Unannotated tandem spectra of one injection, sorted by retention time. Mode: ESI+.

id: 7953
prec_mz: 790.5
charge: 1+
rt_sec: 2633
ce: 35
MZ: [479.2, 496.3, 534.3, 535.4, 772.3, 773.5]
intensity: [4, 6, 4, 6, 38, 100]

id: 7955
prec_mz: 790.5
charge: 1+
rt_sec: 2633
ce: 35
MZ: [479.4, 591.2, 774.4]
intensity: [4, 3, 100]

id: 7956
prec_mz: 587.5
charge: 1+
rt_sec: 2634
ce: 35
MZ: [261.2, 309.3, 337.4, 397.4, 461.3, 471.4, 475.4, 477.4, 489.4, 495.4, 503.4, 513.5, 517.4, 531.4, 551.3, 569.4]
intensity: [3, 4, 3, 3, 5, 3, 8, 10, 13, 28, 9, 9, 4, 4, 5, 100]

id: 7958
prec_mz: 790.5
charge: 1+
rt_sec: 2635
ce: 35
MZ: [478.4, 496.3, 534.3, 535.4, 647.4, 771.3, 772.4, 773.4]
intensity: [3, 12, 6, 3, 3, 10, 100, 33]

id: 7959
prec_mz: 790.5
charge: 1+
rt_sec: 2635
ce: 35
MZ: [478.3, 496.4, 497.4, 534.4, 535.4, 590.4, 772.3, 773.4]
intensity: [3, 4, 3, 5, 6, 4, 17, 100]

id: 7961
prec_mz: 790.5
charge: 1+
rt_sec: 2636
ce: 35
MZ: [496.4, 534.5, 535.3, 536.5, 591.5, 630.5, 651.4, 772.4, 773.9, 774.5, 775.4]
intensity: [3, 4, 9, 7, 5, 4, 6, 3, 20, 100, 5]

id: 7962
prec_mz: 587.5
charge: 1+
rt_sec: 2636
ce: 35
MZ: [213.2, 259.3, 261.3, 309.4, 337.4, 347.3, 379.5, 397.4, 415.4, 447.1, 461.4, 475.4, 477.5, 489.5, 494.4, 495.5, 503.4, 513.5, 517.5, 531.5, 551.4, 569.4]
intensity: [3, 4, 3, 3, 3, 4, 4, 5, 4, 5, 5, 9, 13, 15, 4, 34, 9, 11, 4, 3, 5, 100]

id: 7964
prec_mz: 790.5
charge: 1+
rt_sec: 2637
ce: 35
MZ: [478.5, 496.3, 534.3, 552.3, 589.3, 754.5, 770.3, 771.7, 772.5, 773.5]
intensity: [7, 7, 6, 4, 4, 4, 4, 18, 100, 49]

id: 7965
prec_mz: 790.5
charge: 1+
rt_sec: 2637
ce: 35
MZ: [497.4, 534.2, 535.4, 772.7, 773.4]
intensity: [3, 6, 6, 18, 100]

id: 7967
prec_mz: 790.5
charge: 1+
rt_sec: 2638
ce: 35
MZ: [497.2, 498.3, 535.5, 774.4]
intensity: [3, 4, 3, 100]

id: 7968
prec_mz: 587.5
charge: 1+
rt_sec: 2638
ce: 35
MZ: [301.1, 309.3, 311.2, 337.3, 397.4, 415.4, 457.4, 461.3, 471.4, 475.5, 477.4, 489.3, 494.5, 495.5, 503.4, 513.5, 517.4, 531.5, 551.4, 569.4]
intensity: [3, 4, 3, 4, 3, 4, 3, 5, 3, 11, 9, 14, 3, 31, 8, 12, 5, 4, 6, 100]

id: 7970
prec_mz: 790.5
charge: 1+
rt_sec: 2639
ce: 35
MZ: [478.3, 496.4, 534.4, 589.4, 590.5, 674.4, 754.2, 770.3, 771.8, 772.5, 773.4]
intensity: [5, 10, 12, 4, 3, 3, 3, 4, 23, 100, 29]

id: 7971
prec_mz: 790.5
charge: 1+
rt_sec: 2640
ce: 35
MZ: [497.4, 534.4, 535.3, 552.2, 772.3, 773.4]
intensity: [4, 6, 3, 3, 22, 100]

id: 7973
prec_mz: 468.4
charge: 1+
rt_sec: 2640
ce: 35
MZ: [311.4, 328.3, 368.4, 412.4]
intensity: [23, 10, 100, 6]

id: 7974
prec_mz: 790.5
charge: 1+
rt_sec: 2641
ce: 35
MZ: [497.1, 534.9, 536.3, 623.5, 651.3, 751.8, 756.6, 772.5, 773.7, 774.5]
intensity: [3, 7, 3, 4, 5, 4, 3, 5, 7, 100]

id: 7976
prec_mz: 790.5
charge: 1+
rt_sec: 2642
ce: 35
MZ: [478.3, 496.2, 534.7, 552.3, 589.4, 627.3, 647.5, 754.1, 771.7, 772.4, 773.5]
intensity: [9, 13, 5, 4, 5, 3, 6, 3, 19, 100, 34]

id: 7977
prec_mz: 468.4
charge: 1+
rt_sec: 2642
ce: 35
MZ: [311.4, 328.4, 368.4, 412.3]
intensity: [22, 10, 100, 5]

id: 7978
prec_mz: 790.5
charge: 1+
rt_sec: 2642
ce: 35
MZ: [478.4, 534.4, 535.5, 590.2, 629.4, 772.6, 773.3]
intensity: [5, 6, 6, 4, 3, 29, 100]

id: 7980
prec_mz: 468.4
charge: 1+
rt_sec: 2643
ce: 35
MZ: [311.3, 312.4, 328.3, 329.3, 368.4, 369.4, 412.6, 413.5]
intensity: [13, 18, 6, 8, 48, 100, 4, 5]

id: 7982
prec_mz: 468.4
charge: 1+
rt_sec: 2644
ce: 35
MZ: [311.4, 312.5, 328.2, 368.4, 369.4, 412.3]
intensity: [22, 4, 10, 100, 23, 4]

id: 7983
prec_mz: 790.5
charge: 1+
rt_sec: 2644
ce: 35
MZ: [478.4, 496.2, 534.4, 589.3, 772.3]
intensity: [5, 4, 10, 5, 100]

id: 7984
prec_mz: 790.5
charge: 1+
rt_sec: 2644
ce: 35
MZ: [496.4, 497.5, 534.4, 535.4, 590.4, 772.6, 773.5]
intensity: [5, 3, 4, 7, 3, 54, 100]

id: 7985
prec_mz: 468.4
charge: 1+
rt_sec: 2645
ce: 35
MZ: [311.4, 312.4, 328.3, 329.4, 368.4, 369.4, 412.3, 413.4]
intensity: [26, 17, 12, 7, 100, 91, 6, 4]

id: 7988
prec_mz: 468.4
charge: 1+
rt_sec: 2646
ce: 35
MZ: [311.3, 312.5, 328.3, 368.3, 369.5, 412.3]
intensity: [22, 4, 10, 100, 24, 4]

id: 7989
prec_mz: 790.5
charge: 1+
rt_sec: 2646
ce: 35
MZ: [478.4, 496.3, 534.4, 589.4, 772.3]
intensity: [4, 5, 10, 5, 100]

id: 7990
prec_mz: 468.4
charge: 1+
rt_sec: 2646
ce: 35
MZ: [311.3, 312.4, 328.3, 329.4, 368.4, 369.4, 412.3, 413.4]
intensity: [25, 11, 13, 5, 100, 62, 6, 4]

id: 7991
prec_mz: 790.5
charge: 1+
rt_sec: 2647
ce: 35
MZ: [478.7, 496.3, 497.3, 534.2, 535.2, 552.8, 590.5, 772.6, 773.4]
intensity: [4, 5, 4, 5, 5, 3, 4, 21, 100]

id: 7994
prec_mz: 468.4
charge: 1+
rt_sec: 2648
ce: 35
MZ: [311.4, 312.5, 328.3, 368.4, 369.5, 412.2]
intensity: [25, 6, 10, 100, 23, 5]

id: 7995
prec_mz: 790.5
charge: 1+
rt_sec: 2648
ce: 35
MZ: [478.4, 496.4, 534.4, 589.5, 771.7, 772.4]
intensity: [3, 8, 12, 3, 9, 100]

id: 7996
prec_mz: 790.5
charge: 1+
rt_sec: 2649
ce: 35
MZ: [479.5, 496.5, 497.4, 534.6, 535.4, 772.6, 773.4]
intensity: [4, 3, 3, 4, 4, 33, 100]

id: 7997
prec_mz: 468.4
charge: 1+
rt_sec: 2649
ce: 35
MZ: [311.4, 312.4, 328.3, 329.3, 368.4, 369.4, 412.3, 413.4]
intensity: [27, 14, 13, 7, 100, 81, 5, 5]

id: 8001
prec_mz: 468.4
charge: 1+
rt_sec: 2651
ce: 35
MZ: [311.3, 328.3, 368.3, 412.4]
intensity: [24, 9, 100, 5]

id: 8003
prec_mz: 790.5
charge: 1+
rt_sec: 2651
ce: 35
MZ: [496.4, 534.3, 772.3, 773.5]
intensity: [4, 4, 10, 100]

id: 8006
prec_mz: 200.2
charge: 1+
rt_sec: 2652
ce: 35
MZ: [71.0, 74.1, 82.9, 85.1, 88.1, 89.1, 95.0, 97.1, 100.1, 102.0, 103.0, 116.2, 130.1, 144.2, 158.2, 200.2]
intensity: [7, 12, 5, 3, 100, 5, 4, 6, 4, 76, 5, 33, 13, 7, 3, 4]

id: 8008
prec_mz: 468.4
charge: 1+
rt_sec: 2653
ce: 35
MZ: [311.3, 328.3, 368.4, 412.3]
intensity: [23, 10, 100, 5]

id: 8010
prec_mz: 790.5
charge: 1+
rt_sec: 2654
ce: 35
MZ: [534.5, 535.4, 629.4, 772.4, 773.4]
intensity: [7, 6, 3, 21, 100]

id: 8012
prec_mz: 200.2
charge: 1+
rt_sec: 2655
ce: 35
MZ: [69.0, 71.0, 74.0, 82.9, 85.1, 86.0, 88.1, 89.0, 95.0, 97.2, 100.1, 102.0, 103.1, 116.1, 130.2, 144.2, 158.2]
intensity: [4, 10, 14, 5, 3, 4, 100, 5, 4, 5, 6, 77, 5, 32, 15, 6, 4]

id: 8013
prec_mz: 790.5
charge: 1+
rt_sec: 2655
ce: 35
MZ: [478.3, 496.3, 534.3, 589.5, 771.8, 772.4]
intensity: [4, 7, 8, 3, 14, 100]

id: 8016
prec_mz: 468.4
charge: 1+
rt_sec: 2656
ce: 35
MZ: [311.3, 328.4, 368.3, 412.4, 450.2]
intensity: [22, 10, 100, 6, 5]

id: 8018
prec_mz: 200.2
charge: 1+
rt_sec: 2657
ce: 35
MZ: [71.1, 74.0, 83.1, 84.9, 86.1, 88.0, 89.0, 95.1, 100.1, 102.0, 103.2, 116.1, 130.1, 144.2, 158.3]
intensity: [8, 11, 4, 4, 3, 100, 6, 3, 4, 77, 7, 30, 11, 7, 4]

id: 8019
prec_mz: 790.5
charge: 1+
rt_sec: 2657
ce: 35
MZ: [478.4, 496.5, 534.4, 589.5, 754.4, 771.9, 772.5]
intensity: [5, 10, 11, 4, 3, 24, 100]

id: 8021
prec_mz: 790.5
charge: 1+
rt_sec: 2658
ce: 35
MZ: [497.6, 504.0, 535.4, 590.4, 629.9, 661.8, 755.2, 772.6, 773.5]
intensity: [9, 3, 4, 5, 4, 3, 4, 13, 100]

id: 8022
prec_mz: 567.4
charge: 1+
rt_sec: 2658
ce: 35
MZ: [221.0, 239.3, 241.2, 245.2, 251.2, 331.3, 343.4, 347.3, 361.3, 377.2, 399.3, 411.4, 427.2, 445.4, 469.4, 475.5, 496.8, 511.3, 531.3, 539.4, 549.3, 550.2]
intensity: [8, 5, 4, 4, 4, 8, 4, 5, 4, 4, 5, 5, 9, 6, 6, 4, 6, 6, 13, 6, 100, 4]

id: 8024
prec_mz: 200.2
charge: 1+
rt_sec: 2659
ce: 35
MZ: [69.1, 71.0, 74.1, 83.1, 85.2, 88.0, 89.0, 96.9, 100.1, 102.0, 103.1, 116.1, 130.1, 144.1, 158.2]
intensity: [4, 14, 12, 5, 3, 100, 5, 5, 4, 85, 4, 32, 11, 8, 4]

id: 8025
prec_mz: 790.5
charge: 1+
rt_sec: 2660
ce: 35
MZ: [478.5, 534.3, 589.4, 649.4, 772.4]
intensity: [5, 8, 4, 4, 100]

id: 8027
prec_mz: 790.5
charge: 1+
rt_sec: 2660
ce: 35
MZ: [478.4, 496.4, 534.4, 535.4, 629.3, 659.4, 661.5, 736.7, 755.5, 772.5, 773.4]
intensity: [8, 7, 5, 4, 3, 3, 4, 3, 6, 27, 100]

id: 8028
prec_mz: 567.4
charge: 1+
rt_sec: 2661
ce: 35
MZ: [175.2, 187.3, 211.0, 237.0, 251.1, 265.2, 373.4, 385.2, 390.7, 399.3, 415.1, 418.8, 425.3, 427.3, 429.4, 445.3, 475.2, 521.5, 531.2, 539.5, 549.3, 558.3]
intensity: [5, 4, 5, 4, 6, 4, 4, 5, 4, 6, 4, 4, 6, 10, 5, 9, 6, 4, 12, 12, 100, 5]

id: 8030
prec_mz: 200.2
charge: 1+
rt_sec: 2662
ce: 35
MZ: [71.0, 74.0, 83.1, 85.1, 88.1, 89.1, 97.0, 99.9, 102.1, 103.1, 109.0, 116.1, 130.2, 144.1, 158.3, 163.2]
intensity: [8, 14, 4, 4, 100, 6, 4, 6, 83, 5, 4, 31, 11, 6, 3, 3]

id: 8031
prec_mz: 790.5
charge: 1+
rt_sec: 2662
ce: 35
MZ: [478.5, 496.5, 534.4, 589.3, 771.5, 772.5]
intensity: [6, 4, 6, 4, 14, 100]

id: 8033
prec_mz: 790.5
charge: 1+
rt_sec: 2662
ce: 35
MZ: [479.6, 496.6, 497.4, 534.3, 535.5, 590.5, 608.4, 755.2, 772.6, 773.5]
intensity: [3, 9, 3, 3, 3, 4, 3, 6, 21, 100]

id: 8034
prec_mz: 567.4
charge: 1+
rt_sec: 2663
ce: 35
MZ: [223.1, 279.1, 307.2, 331.3, 344.7, 349.2, 359.3, 361.4, 395.5, 413.4, 415.4, 427.2, 429.3, 431.4, 445.3, 469.2, 475.5, 511.4, 521.3, 531.3, 539.3, 549.4]
intensity: [4, 4, 5, 4, 4, 5, 4, 6, 4, 5, 4, 14, 7, 5, 10, 5, 5, 4, 4, 8, 10, 100]

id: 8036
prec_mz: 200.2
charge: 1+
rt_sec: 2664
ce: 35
MZ: [71.0, 74.0, 83.2, 85.1, 88.0, 89.1, 95.1, 97.1, 100.0, 102.1, 103.1, 116.1, 130.1, 144.1, 158.3, 163.1]
intensity: [8, 14, 3, 4, 100, 6, 4, 5, 5, 83, 5, 36, 12, 8, 3, 3]

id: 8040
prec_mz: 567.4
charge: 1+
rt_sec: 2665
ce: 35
MZ: [235.3, 267.3, 337.3, 343.3, 345.3, 347.3, 361.4, 375.2, 407.3, 409.4, 413.4, 417.0, 427.4, 431.0, 445.2, 455.4, 475.4, 493.5, 521.2, 531.4, 539.3, 549.4]
intensity: [4, 4, 5, 5, 6, 5, 5, 5, 4, 5, 5, 5, 11, 4, 6, 4, 5, 10, 5, 7, 12, 100]

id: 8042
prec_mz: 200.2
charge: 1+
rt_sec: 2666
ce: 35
MZ: [71.0, 74.1, 83.0, 85.1, 86.0, 88.0, 89.1, 97.2, 100.1, 102.0, 103.1, 116.1, 130.1, 144.2, 158.2]
intensity: [10, 17, 5, 4, 3, 100, 6, 4, 7, 91, 4, 35, 18, 4, 4]

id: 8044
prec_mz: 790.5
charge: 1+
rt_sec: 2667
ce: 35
MZ: [496.4, 534.2, 589.4, 754.3, 772.4]
intensity: [4, 5, 5, 5, 100]

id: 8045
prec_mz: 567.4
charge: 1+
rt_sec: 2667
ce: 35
MZ: [223.3, 239.3, 291.1, 307.3, 321.2, 357.4, 361.3, 411.4, 413.4, 415.4, 427.4, 429.2, 431.3, 445.1, 475.5, 493.5, 511.4, 521.5, 531.5, 539.4, 548.7, 549.3]
intensity: [4, 4, 5, 4, 8, 4, 6, 5, 6, 5, 11, 7, 5, 7, 5, 5, 7, 4, 9, 14, 8, 100]

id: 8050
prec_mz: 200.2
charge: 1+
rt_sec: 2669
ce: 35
MZ: [71.0, 72.1, 74.1, 75.1, 86.0, 88.0, 89.0, 96.1, 101.1, 102.1, 103.0, 116.0, 117.2, 130.1, 131.1, 144.2, 145.1, 155.0, 158.1, 159.1, 173.2, 183.1]
intensity: [14, 8, 15, 6, 5, 100, 50, 4, 6, 66, 56, 29, 29, 11, 15, 6, 20, 7, 4, 19, 12, 14]

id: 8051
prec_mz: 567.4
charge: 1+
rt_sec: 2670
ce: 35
MZ: [201.3, 251.3, 291.4, 333.2, 347.2, 349.4, 361.3, 365.4, 377.6, 411.5, 413.3, 427.4, 429.3, 445.3, 469.3, 475.5, 493.4, 511.3, 521.6, 531.4, 539.5, 549.4]
intensity: [5, 6, 5, 5, 5, 6, 7, 5, 5, 5, 8, 12, 11, 10, 6, 7, 7, 9, 5, 14, 15, 100]

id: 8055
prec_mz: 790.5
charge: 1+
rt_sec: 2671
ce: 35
MZ: [478.5, 496.4, 534.4, 648.6, 754.3, 771.6, 772.5]
intensity: [4, 4, 8, 6, 4, 9, 100]

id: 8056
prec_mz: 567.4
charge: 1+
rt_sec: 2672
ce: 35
MZ: [221.2, 281.3, 295.2, 331.3, 333.1, 345.1, 349.5, 361.4, 373.1, 375.4, 391.2, 413.4, 427.4, 429.5, 445.2, 475.4, 493.5, 511.2, 521.5, 531.1, 539.4, 549.4]
intensity: [5, 4, 7, 6, 5, 4, 4, 7, 5, 5, 5, 9, 10, 4, 6, 6, 5, 6, 5, 6, 12, 100]

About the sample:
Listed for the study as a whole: Physcomitrium patens, blank sample
Mass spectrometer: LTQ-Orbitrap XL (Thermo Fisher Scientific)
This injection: tissue: gametophore; treatment: 14C treatment; strain: Gransden
Dataset: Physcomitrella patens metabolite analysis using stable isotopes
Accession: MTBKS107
